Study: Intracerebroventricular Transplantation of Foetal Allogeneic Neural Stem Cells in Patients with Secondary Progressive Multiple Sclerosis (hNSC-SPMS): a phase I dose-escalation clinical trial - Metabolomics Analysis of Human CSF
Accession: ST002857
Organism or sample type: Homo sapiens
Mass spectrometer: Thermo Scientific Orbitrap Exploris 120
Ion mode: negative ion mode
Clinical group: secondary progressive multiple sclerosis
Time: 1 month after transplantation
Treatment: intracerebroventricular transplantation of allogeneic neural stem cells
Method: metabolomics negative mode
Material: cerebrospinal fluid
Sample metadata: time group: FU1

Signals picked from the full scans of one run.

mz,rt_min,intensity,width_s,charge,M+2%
925.3984,2.82,2.1e5,1,-,-
868.6068,2.82,1.5e5,2,-,-
838.5603,2.82,1.1e5,2,-,-
533.4063,2.82,1.2e6,2,1,-
766.5393,2.82,1.2e6,1,1,-
750.5447,2.82,8.5e5,1,1,-
742.5398,2.82,8.0e5,1,1,-
748.5288,2.82,6.8e5,1,1,-
716.5238,2.82,6.0e5,1,-,-
740.5235,2.82,4.9e5,1,-,-
790.5392,2.82,4.9e5,1,1,-
872.1846,2.82,4.8e5,2,-,-
443.2420,2.82,3.8e5,2,-,-
533.3520,2.82,3.8e5,1,-,-
593.3731,2.82,3.8e5,2,-,-
923.3991,2.82,3.3e5,2,-,-
283.2643,2.82,3.2e5,2,-,-
700.5292,2.82,3.0e5,1,-,-
897.2063,2.82,2.6e5,2,-,-
520.3937,2.82,2.5e5,2,-,-
312.0988,2.82,2.2e5,3,-,-
468.2894,2.82,2.1e5,2,-,-
873.1608,2.82,2.1e5,1,-,-
449.0609,2.82,2.1e5,1,-,-
65.0145,2.82,2.0e5,3,-,-
445.2398,2.82,1.6e5,1,-,-
536.3808,2.82,1.5e5,2,-,-
733.0647,2.82,1.5e5,2,-,-
281.2486,2.82,1.4e5,2,-,-
810.5292,2.82,1.4e5,2,-,-
375.0244,2.82,7.6e4,1,-,-
511.3583,2.83,7.7e5,2,-,-
239.0774,2.83,4.3e5,2,-,-
833.3478,2.83,3.4e5,1,-,-
595.1024,2.83,3.2e5,5,-,-
881.2132,2.83,2.2e5,2,1,-
441.2630,2.83,2.1e5,1,-,-
587.3392,2.83,2.1e5,2,-,-
128.0354,2.83,1.9e5,1,-,-
465.3076,2.83,1.8e5,1,-,-
